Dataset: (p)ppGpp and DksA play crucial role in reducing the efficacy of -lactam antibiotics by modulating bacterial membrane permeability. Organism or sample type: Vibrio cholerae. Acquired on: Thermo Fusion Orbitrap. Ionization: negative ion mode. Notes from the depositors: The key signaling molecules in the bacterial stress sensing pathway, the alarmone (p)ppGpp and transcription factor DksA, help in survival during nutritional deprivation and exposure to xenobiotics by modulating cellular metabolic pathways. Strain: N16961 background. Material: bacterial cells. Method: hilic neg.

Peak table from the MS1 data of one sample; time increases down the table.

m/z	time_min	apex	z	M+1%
556.8030	7.94	6.3e3	-	-
572.8344	7.94	5.4e3	-	-
592.7981	7.94	5.1e3	-	-
134.8945	7.96	4.0e4	-	-
130.0872	7.96	3.7e4	-	-
78.9589	7.96	1.8e4	-	-
417.3224	7.96	1.3e4	1	35
532.8417	7.96	1.0e4	-	-
119.9468	7.96	9.6e3	-	-
436.8625	7.96	8.6e3	-	-
630.8195	7.96	7.1e3	-	-
118.9181	7.96	5.7e3	-	-
352.2131	7.96	5.2e3	-	-
278.9293	7.99	4.5e4	-	-
88.0402	7.99	1.6e4	-	-
152.0352	7.99	1.5e4	-	-
318.8644	7.99	7.7e3	-	-
372.8645	7.99	7.6e3	-	-
590.8014	7.99	5.8e3	-	-
654.8636	7.99	5.5e3	-	-
254.8848	8.02	2.6e4	-	-
328.8748	8.02	7.0e3	-	-
534.8394	8.02	6.6e3	-	-
312.8435	8.02	6.6e3	-	-
470.8415	8.02	5.9e3	-	-
426.8518	8.02	5.6e3	-	-
428.8491	8.02	5.4e3	-	-
135.0504	8.02	5.3e3	-	-
606.7752	8.02	5.1e3	-	-
338.9890	8.05	2.4e4	-	-
247.1705	8.05	1.8e4	-	-
434.8646	8.05	1.1e4	-	-
314.9058	8.05	1.0e4	-	-
450.8963	8.05	9.8e3	-	-
432.8728	8.05	8.2e3	-	-
474.9407	8.05	7.7e3	-	-
330.8719	8.05	5.4e3	-	-
127.0763	8.05	5.1e3	-	-
129.0556	8.08	3.9e4	1	11
458.9094	8.08	1.3e4	-	-
178.8404	8.08	1.1e4	-	-
165.0407	8.08	9.1e3	-	-
416.8412	8.08	6.2e3	-	-
412.8178	8.08	5.9e3	-	-
280.9085	8.08	5.7e3	-	-
194.9466	8.11	1.9e4	-	-
374.2451	8.11	1.8e4	-	-
392.9379	8.11	1.2e4	-	-
114.0559	8.11	7.4e3	-	-
490.8314	8.11	6.2e3	-	-
314.8407	8.11	5.2e3	-	-
232.9755	8.14	8.3e3	-	-
140.0352	8.14	5.5e3	-	-
390.8357	8.14	5.0e3	-	-
556.8864	8.17	9.3e3	-	-
191.0197	8.17	9.0e3	-	-
132.8677	8.17	8.8e3	-	-
232.8374	8.17	7.6e3	-	-
378.9044	8.17	6.3e3	-	-
162.9398	8.17	5.5e3	-	-
141.0920	8.17	5.1e3	-	-
376.9063	8.20	2.1e4	-	-
256.8821	8.20	1.2e4	-	-
120.0565	8.20	5.8e3	-	-
387.2755	8.20	5.4e3	-	-
154.9282	8.23	8.7e3	-	-
212.8741	8.23	7.9e3	-	-
378.8856	8.23	7.7e3	-	-
508.7973	8.23	6.8e3	-	-
89.0242	8.26	4.9e4	-	-
108.9018	8.26	3.8e4	-	-
115.0399	8.26	3.7e4	-	-
388.8384	8.26	7.8e3	-	-
248.8688	8.26	5.7e3	-	-
171.1026	8.29	3.2e4	-	-
170.9021	8.29	1.2e4	-	-
159.1138	8.29	1.0e4	-	-
412.8828	8.29	9.6e3	-	-
290.8613	8.29	8.5e3	-	-
210.9316	8.29	7.1e3	-	-
486.8155	8.29	5.7e3	-	-
171.0662	8.29	5.5e3	-	-
568.8186	8.29	5.2e3	-	-
144.0664	8.32	5.5e3	-	-
134.0471	8.35	4.0e4	-	-
230.8403	8.35	1.1e4	-	-
510.7948	8.38	5.5e3	-	-
352.8619	8.41	2.3e4	-	-
71.0136	8.41	8.3e3	-	-
320.8042	8.41	5.5e3	-	-
177.0920	8.41	5.3e3	-	-
108.9018	8.44	4.5e4	-	-
246.8716	8.44	7.3e3	-	-
514.8759	8.44	6.8e3	-	-
468.8679	8.44	6.5e3	-	-
180.8399	8.47	9.9e3	-	-
176.8433	8.50	1.7e4	-	-
450.8386	8.50	1.3e4	-	-
246.0499	8.50	1.2e4	-	-
243.0754	8.53	3.4e4	-	-
227.1014	8.53	2.5e4	-	-
219.0309	8.53	2.0e4	-	-
328.8174	8.53	1.2e4	-	-
221.0282	8.53	7.3e3	-	-
230.0759	8.53	6.3e3	-	-
134.0174	8.53	5.9e3	-	-
322.8015	8.53	5.1e3	-	-
203.0569	8.55	1.5e4	-	-
115.0035	8.55	1.3e4	-	-
123.0198	8.55	5.9e3	-	-
98.9667	8.58	5.1e4	-	-
115.0399	8.58	4.1e4	-	-
178.8429	8.58	1.5e4	-	-
213.1860	8.58	6.8e3	-	-
194.9058	8.58	6.4e3	-	-
131.0824	8.61	2.6e4	-	-
128.0352	8.61	1.7e4	-	-
271.0816	8.61	1.3e4	-	-
255.1076	8.61	9.7e3	-	-
247.0371	8.61	9.6e3	-	-
516.8680	8.61	5.6e3	-	-
134.0471	8.64	4.3e4	-	-
231.0631	8.64	6.2e3	-	-
346.9283	8.67	5.0e3	-	-
473.2183	8.70	1.5e4	-	-
426.7941	8.70	8.9e3	-	-
646.7933	8.70	8.2e3	-	-
130.9571	8.70	5.4e3	-	-
435.2697	8.70	5.1e3	-	-
310.8513	8.73	1.2e4	-	-
330.8797	8.73	9.9e3	-	-
135.0309	8.73	5.4e3	-	-
306.8353	8.79	8.0e3	-	-
108.9018	8.82	5.1e4	-	-
171.1026	8.82	3.2e4	-	-
506.8054	8.82	7.3e3	-	-
224.7905	8.82	5.2e3	-	-
180.8400	8.85	9.3e3	-	-
120.0565	8.85	6.3e3	-	-
320.7468	8.85	5.2e3	-	-
129.0556	8.88	4.0e4	-	-
584.7927	8.88	5.3e3	-	-
89.0242	8.91	5.3e4	-	-
106.0409	8.91	2.5e4	-	-
134.9444	8.91	6.0e3	-	-
158.0821	8.91	5.5e3	-	-
166.0508	8.94	7.9e3	-	-
173.0818	8.94	5.4e3	-	-
648.7911	8.97	5.4e3	-	-
272.9134	9.00	6.1e3	-	-
306.7702	9.00	5.2e3	-	-
490.8314	9.00	5.2e3	-	-
89.0242	9.03	4.9e4	-	-
428.8568	9.03	8.8e3	-	-
622.7490	9.03	6.5e3	-	-
115.0399	9.12	3.9e4	-	-
408.8283	9.12	1.0e4	-	-
145.0505	9.12	7.2e3	-	-
279.2331	9.12	6.0e3	-	-
236.8613	9.18	1.2e4	-	-
87.0198	9.18	5.9e3	-	-
135.0310	9.18	5.2e3	-	-
143.0712	9.20	4.0e4	-	-
354.8593	9.20	1.2e4	-	-
510.8600	9.20	6.0e3	-	-
400.7577	9.26	5.0e3	-	-
89.0242	9.29	5.1e4	-	-
160.9493	9.29	1.4e4	-	-
141.0556	9.29	5.2e3	-	-
404.8123	9.32	7.5e3	-	-
292.9238	9.32	6.2e3	-	-
254.8907	9.32	6.0e3	-	-
132.0566	9.35	6.2e3	-	-
127.0011	9.41	4.8e4	-	-
282.2521	9.41	6.6e3	-	-
89.0242	9.44	5.5e4	-	-
338.8935	9.44	5.9e3	-	-
228.0082	9.44	5.0e3	-	-
134.0470	9.47	3.5e4	-	-
311.1689	9.47	3.2e4	-	-
548.8159	9.47	1.2e4	-	-
444.8232	9.47	7.0e3	-	-
406.9494	9.47	5.0e3	-	-
133.0141	9.53	5.6e4	-	-
134.8945	9.53	4.0e4	-	-
490.9148	9.53	7.8e3	-	-
346.8460	9.53	7.7e3	-	-
240.7982	9.53	5.0e3	-	-
162.9398	9.56	5.7e3	-	-
123.0086	9.59	6.6e3	-	-
314.9803	9.59	6.4e3	-	-
134.9444	9.59	5.2e3	-	-
436.7525	9.59	5.1e3	-	-
108.9018	9.62	5.6e4	-	-
476.8627	9.62	5.3e3	-	-
508.7980	9.62	5.2e3	-	-
294.8773	9.65	5.4e3	-	-
98.9667	9.68	5.5e4	-	-
115.0399	9.68	4.2e4	-	-
428.7917	9.68	8.6e3	-	-
